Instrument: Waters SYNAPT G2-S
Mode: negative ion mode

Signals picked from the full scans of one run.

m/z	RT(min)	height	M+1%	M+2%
260.066	5.41	6.8e2	-	-
332.066	5.41	6.7e2	-	-
130.087	5.41	6.7e2	-	-
286.061	5.41	5.8e2	-	-
610.033	5.41	5.5e2	-	-
360.065	5.41	4.5e2	-	-
400.052	5.41	4.0e2	-	-
422.033	5.41	3.9e2	-	-
397.861	5.41	3.8e2	-	-
262.063	5.41	3.5e2	-	-
348.148	5.41	3.4e2	-	-
241.108	5.43	3.9e2	-	-
514.283	5.43	3.9e2	-	-
359.124	5.44	8.9e2	-	-
381.107	5.44	3.3e2	-	-
242.943	5.46	3.2e3	-	-
306.919	5.46	7.0e2	-	-
435.855	5.46	4.8e2	-	-
322.903	5.46	3.7e2	-	-
430.839	5.46	3.7e2	-	-
615.346	5.48	2.8e3	33	-
232.923	5.48	7.1e2	-	-
637.328	5.48	5.9e2	-	-
331.039	5.48	4.8e2	-	-
399.025	5.48	4.2e2	-	-
195.064	5.50	2.8e3	13	-
173.082	5.50	1.9e3	-	-
263.051	5.50	1.1e3	-	-
331.037	5.50	8.5e2	-	-
512.852	5.50	5.2e2	-	-
206.083	5.50	4.5e2	-	-
111.082	5.50	3.7e2	-	-
221.083	5.50	3.5e2	-	-
180.973	5.52	3.0e3	-	-
146.961	5.52	1.4e3	-	-
308.099	5.52	3.9e2	-	-
254.917	5.52	3.7e2	-	-
279.856	5.52	3.4e2	-	-
214.913	5.52	3.3e2	-	-
378.918	5.54	2.3e3	-	-
172.098	5.54	9.3e2	-	-
240.087	5.54	6.7e2	-	-
238.932	5.54	6.5e2	-	-
440.887	5.54	4.0e2	-	-
333.007	5.56	5.8e2	-	-
211.909	5.56	4.1e2	-	-
253.051	5.56	3.3e2	-	-
296.094	5.58	9.3e2	-	-
196.135	5.58	7.3e2	-	-
274.112	5.58	6.6e2	-	-
240.125	5.58	5.2e2	-	-
364.080	5.58	4.5e2	-	-
489.798	5.58	3.6e2	-	-
130.967	5.59	2.9e3	-	-
426.922	5.59	4.0e2	-	-
349.852	5.59	3.4e2	-	-
205.044	5.61	1.8e3	13	-
177.050	5.61	1.6e3	22	-
162.026	5.61	8.8e2	-	-
656.883	5.61	5.5e2	-	-
314.907	5.63	4.7e2	-	-
446.905	5.66	1.3e3	-	-
360.913	5.66	7.2e2	-	-
530.277	5.66	6.2e2	44	-
372.067	5.68	8.1e2	-	-
462.037	5.68	4.4e2	-	-
528.262	5.71	1.6e3	-	-
440.054	5.71	1.3e3	-	-
88.040	5.71	1.0e3	-	-
508.042	5.71	7.9e2	-	-
596.249	5.71	6.8e2	-	-
366.051	5.71	5.5e2	-	-
576.029	5.71	5.1e2	-	-
147.045	5.71	4.5e2	-	-
374.907	5.72	3.5e2	-	-
298.943	5.74	7.4e2	-	-
407.848	5.74	4.8e2	-	-
244.888	5.76	3.6e2	-	-
224.939	5.78	1.0e3	-	-
204.067	5.78	6.2e2	-	-
580.253	5.79	4.7e2	-	-
512.268	5.81	2.9e3	24	-
239.090	5.81	3.8e2	-	-
150.916	5.83	7.2e2	-	-
164.928	5.83	4.7e2	-	-
245.094	5.83	3.7e2	-	-
272.883	5.83	3.7e2	-	-
489.805	5.83	3.6e2	-	-
602.829	5.83	3.3e2	-	-
456.899	5.84	6.0e2	-	-
265.111	5.84	5.7e2	-	-
366.928	5.84	4.8e2	-	-
157.087	5.84	3.9e2	-	-
654.847	5.86	4.4e2	-	-
392.884	5.89	4.2e2	-	-
86.977	5.89	3.6e2	-	-
179.070	5.89	3.3e2	-	-
388.996	5.91	1.7e3	-	-
179.029	5.91	1.3e3	-	-
518.870	5.91	7.9e2	-	-
164.037	5.91	5.0e2	-	-
260.931	5.91	4.9e2	-	-
137.025	5.91	4.8e2	-	-
131.062	5.91	3.7e2	-	-
592.873	5.91	3.7e2	-	-
275.104	5.92	1.9e3	-	-
390.993	5.92	9.4e2	-	-
178.021	5.92	5.8e2	-	-
179.074	5.92	5.0e2	-	-
251.094	5.92	3.7e2	-	-
162.026	5.92	3.5e2	-	-
598.264	5.94	1.4e3	34	-
361.222	5.94	5.3e2	-	-
532.282	5.94	5.2e2	-	-
394.888	5.94	4.2e2	-	-
262.928	5.96	6.9e2	-	-
292.926	5.96	6.4e2	-	-
455.189	5.98	1.7e3	17	-
474.040	5.98	5.6e2	-	-
591.163	5.98	4.5e2	-	-
317.951	5.98	4.5e2	-	-
323.220	5.98	4.4e2	-	-
351.017	5.98	3.3e2	-	-
144.046	5.99	3.1e3	12	-
202.091	5.99	1.1e3	-	-
568.254	6.01	2.0e3	-	-
636.242	6.01	4.5e2	-	-
582.275	6.03	2.1e3	-	-
574.259	6.03	9.3e2	-	-
740.239	6.03	7.7e2	-	-
333.135	6.03	4.4e2	-	-
195.913	6.03	3.8e2	-	-
506.270	6.04	3.4e3	23	-
672.255	6.04	2.1e3	24	-
484.288	6.04	1.5e3	-	-
338.040	6.04	6.0e2	-	-
172.958	6.04	5.8e2	-	-
666.243	6.04	5.7e2	-	-
808.231	6.04	5.3e2	-	-
272.880	6.04	3.7e2	-	-
255.070	6.07	9.4e2	-	-
257.083	6.07	5.0e2	-	-
175.960	6.07	4.8e2	-	-
149.062	6.07	4.2e2	-	-
439.100	6.07	3.6e2	-	-
354.155	6.09	9.2e2	-	-
343.025	6.09	9.0e2	-	-
906.376	6.09	7.6e2	-	-
582.880	6.09	6.3e2	-	-
398.867	6.09	6.1e2	-	-
696.370	6.09	3.5e2	-	-
676.335	6.11	2.1e3	43	-
261.134	6.11	6.6e2	-	-
349.002	6.11	5.5e2	-	-
208.961	6.11	4.0e2	-	-
423.074	6.11	3.5e2	-	-
209.095	6.12	1.2e3	-	-
367.050	6.12	4.9e2	-	-
351.054	6.14	1.5e3	23	-
586.859	6.14	7.4e2	-	-
121.030	6.16	5.0e2	-	-
465.187	6.16	4.6e2	-	-
666.252	6.18	6.0e2	-	-
367.211	6.18	3.9e2	-	-
178.950	6.18	3.8e2	-	-
239.905	6.19	5.4e2	-	-
265.110	6.19	4.8e2	-	-
251.050	6.21	2.3e3	-	-
403.087	6.21	1.5e3	-	-
191.074	6.21	5.0e2	-	-
309.133	6.21	4.0e2	-	-
354.156	6.23	1.1e3	-	-
163.061	6.23	8.8e2	-	-
343.140	6.23	8.2e2	-	-
385.188	6.23	7.6e2	-	-
279.124	6.23	6.2e2	-	-
244.884	6.23	5.2e2	-	-
221.082	6.23	5.0e2	-	-
352.919	6.23	4.5e2	-	-
471.075	6.23	3.7e2	-	-
300.088	6.26	7.9e2	-	-
545.278	6.26	4.3e2	-	-
525.302	6.26	3.5e2	-	-
351.251	6.26	3.3e2	-	-
714.312	6.27	1.0e3	54	-
157.012	6.27	4.0e2	-	-
367.177	6.27	3.6e2	-	-
292.891	6.27	3.5e2	-	-
434.915	6.27	3.4e2	-	-
232.925	6.29	6.5e2	-	-
543.260	6.29	4.6e2	-	-
420.123	6.29	3.7e2	-	-
592.875	6.29	3.5e2	-	-
125.097	6.31	2.1e3	-	-
345.054	6.31	2.0e3	-	-
413.040	6.31	1.3e3	-	-
271.050	6.31	1.3e3	-	-
524.298	6.31	7.1e2	-	-
239.092	6.31	7.0e2	-	-
169.087	6.31	5.3e2	-	-
377.070	6.31	4.4e2	-	-
528.263	6.32	9.0e2	-	-
328.047	6.32	8.0e2	-	-
400.188	6.32	4.2e2	-	-
414.213	6.32	4.0e2	-	-
89.025	6.32	4.0e2	-	-
315.099	6.32	3.9e2	-	-
260.059	6.32	3.4e2	-	-
171.103	6.34	5.0e2	-	-
512.853	6.34	3.7e2	-	-
138.020	6.36	9.3e2	-	-
854.218	6.38	3.1e3	42	-
922.206	6.38	1.7e3	33	-
713.228	6.38	1.2e3	44	-
636.192	6.38	1.0e3	49	-
537.268	6.38	8.5e2	-	-
776.204	6.38	7.8e2	-	-
613.199	6.38	6.6e2	-	-
709.217	6.38	5.3e2	-	-
568.204	6.38	5.0e2	-	-
844.192	6.38	4.3e2	-	-
917.192	6.38	3.5e2	-	-
500.276	6.38	3.4e2	-	-
740.225	6.38	3.4e2	-	-
848.201	6.39	1.5e3	-	-
644.311	6.39	1.2e3	-	-
734.212	6.39	1.2e3	39	-
666.223	6.39	1.0e3	-	-
694.281	6.39	5.1e2	-	-
984.174	6.39	4.3e2	-	-
552.231	6.39	3.5e2	-	-
485.275	6.41	7.7e2	-	-
578.238	6.41	7.2e2	-	-
1058.185	6.41	3.9e2	-	-
515.319	6.44	2.8e3	-	-
802.202	6.44	9.5e2	29	-
916.186	6.44	6.2e2	-	-
514.840	6.44	4.8e2	-	-
337.123	6.44	4.4e2	-	-
870.188	6.44	4.4e2	-	-
324.144	6.44	3.5e2	-	-
516.365	6.44	3.4e2	-	-
515.816	6.46	3.2e3	-	-
598.238	6.46	3.1e3	32	15
787.234	6.46	2.7e3	44	-
515.177	6.46	2.5e3	-	-
536.265	6.46	2.3e3	-	-
626.296	6.46	2.3e3	37	-
780.215	6.46	2.2e3	41	-
614.207	6.46	2.2e3	32	25
515.563	6.46	1.9e3	-	-
514.977	6.46	1.9e3	-	-
599.259	6.46	1.9e3	17	-
515.071	6.46	1.8e3	55	-
1067.526	6.46	1.7e3	56	-
515.694	6.46	1.3e3	-	-
516.214	6.46	1.3e3	-	-
640.229	6.46	1.2e3	-	-
514.929	6.46	1.1e3	-	-
682.195	6.46	1.1e3	-	-
1181.510	6.46	1.1e3	45	-
708.215	6.46	9.9e2	-	-
1113.525	6.46	9.6e2	-	-
604.251	6.46	5.3e2	-	-
542.278	6.46	4.9e2	-	-
672.238	6.46	4.2e2	-	-
681.189	6.46	3.8e2	-	-
856.218	6.46	3.8e2	-	-
654.200	6.46	3.4e2	-	-
628.264	6.46	3.3e2	-	-
515.254	6.47	1.6e3	-	-
500.269	6.47	1.5e3	-	-
849.206	6.47	6.2e2	61	-
750.180	6.47	4.8e2	-	-
171.103	6.49	1.5e3	-	-
1049.541	6.49	7.0e2	61	-
747.563	6.51	3.4e2	-	-
596.224	6.52	8.6e2	-	-
534.249	6.52	5.3e2	-	-
784.215	6.54	2.6e3	44	-
530.278	6.54	2.3e3	-	-
852.203	6.54	1.4e3	26	-
570.225	6.54	1.3e3	-	-
642.225	6.54	7.5e2	-	-
710.209	6.54	6.9e2	-	-
664.209	6.54	5.6e2	-	-
411.199	6.54	3.4e2	-	-
920.189	6.56	5.1e2	-	-
778.201	6.56	4.8e2	28	-
706.199	6.56	3.7e2	-	-
330.880	6.56	3.5e2	-	-
624.281	6.56	3.5e2	-	-
150.002	6.58	2.4e3	-	-
384.935	6.58	1.7e3	-	-
524.886	6.58	3.8e2	-	-
221.082	6.58	3.4e2	-	-
566.275	6.59	2.9e3	27	15
193.089	6.59	7.4e2	-	-
398.866	6.59	4.6e2	-	-
274.068	6.59	3.6e2	-	-
500.278	6.62	1.2e3	-	-
265.108	6.62	5.8e2	-	-
238.931	6.62	5.2e2	-	-
243.125	6.62	4.7e2	-	-
491.262	6.62	4.1e2	-	-
316.947	6.64	3.3e3	-	-
180.973	6.64	2.4e3	-	-
452.922	6.64	1.4e3	-	-
295.118	6.64	5.2e2	-	-
456.898	6.64	5.1e2	-	-
102.957	6.64	4.4e2	-	-
528.262	6.64	4.3e2	-	-
883.520	6.64	3.9e2	-	-
146.961	6.66	1.3e3	-	-
309.098	6.66	9.5e2	-	-
518.869	6.66	4.8e2	-	-
341.121	6.66	3.6e2	-	-
335.149	6.66	3.3e2	-	-
232.924	6.67	6.6e2	-	-
273.134	6.67	6.4e2	-	-
293.103	6.67	4.2e2	-	-
290.948	6.67	3.8e2	-	-
164.927	6.67	3.7e2	-	-
310.931	6.69	1.3e3	-	-
520.909	6.69	1.2e3	-	-
530.261	6.69	7.5e2	-	-
301.119	6.69	7.1e2	-	-
802.557	6.69	6.7e2	-	-
350.160	6.69	6.5e2	-	-
571.311	6.69	5.9e2	-	-
293.141	6.69	4.4e2	-	-
286.112	6.69	4.0e2	-	-
435.199	6.71	1.9e3	-	-
171.103	6.71	1.6e3	-	-
255.068	6.71	6.0e2	-	-
571.172	6.71	4.5e2	-	-
654.843	6.71	3.3e2	-	-
281.100	6.72	2.8e3	-	-
239.090	6.72	1.1e3	-	-
489.323	6.72	9.4e2	-	-
487.235	6.72	8.5e2	-	-
273.062	6.72	8.4e2	-	-
804.566	6.72	7.0e2	-	-
351.145	6.72	4.4e2	-	-
528.304	6.72	3.6e2	-	-
831.595	6.72	3.3e2	-	-
564.259	6.74	2.4e3	33	-
284.094	6.74	1.4e3	-	-
134.061	6.74	1.1e3	-	-
139.113	6.74	6.4e2	-	-
632.247	6.74	5.1e2	-	-
178.051	6.74	4.7e2	-	-
526.287	6.74	4.2e2	-	-
178.934	6.74	3.7e2	-	-
494.257	6.76	2.3e3	25	-
298.942	6.76	5.8e2	-	-
255.053	6.76	5.7e2	-	-
249.113	6.76	4.5e2	-	-
242.943	6.78	2.3e3	-	-
570.310	6.78	1.6e3	-	-
492.242	6.78	1.6e3	31	-
612.281	6.78	1.2e3	-	-
806.486	6.78	6.4e2	-	-
293.100	6.78	5.0e2	-	-
193.085	6.78	4.8e2	-	-
583.293	6.78	3.9e2	-	-
333.170	6.78	3.7e2	-	-
561.308	6.80	1.6e3	-	-
361.139	6.80	9.3e2	-	-
251.091	6.80	7.1e2	-	-
150.917	6.80	5.6e2	-	-
831.587	6.80	5.3e2	-	-
357.141	6.80	4.3e2	-	-
803.562	6.80	3.6e2	-	-
313.119	6.82	2.3e3	-	-
518.873	6.82	5.1e2	-	-
805.576	6.82	3.9e2	-	-
828.570	6.82	3.8e2	-	-
277.107	6.82	3.4e2	-	-
333.640	6.82	3.4e2	-	-
485.220	6.84	2.8e3	-	-
501.289	6.84	2.1e3	-	-
183.103	6.84	8.6e2	-	-
387.239	6.84	7.8e2	-	-
740.521	6.84	4.5e2	-	-
223.095	6.86	3.5e3	-	-
854.217	6.86	3.2e3	29	-
559.293	6.86	2.3e3	17	-
922.203	6.86	1.5e3	34	-
547.297	6.86	6.4e2	-	-
604.251	6.86	5.7e2	-	-
536.264	6.87	2.4e3	29	-
712.227	6.87	2.0e3	35	-
626.296	6.87	1.7e3	-	-
515.193	6.87	1.1e3	-	-
599.261	6.87	1.1e3	34	-
708.215	6.87	9.3e2	34	-
614.206	6.87	8.2e2	-	-
734.211	6.87	7.8e2	-	-
802.200	6.87	7.5e2	-	-
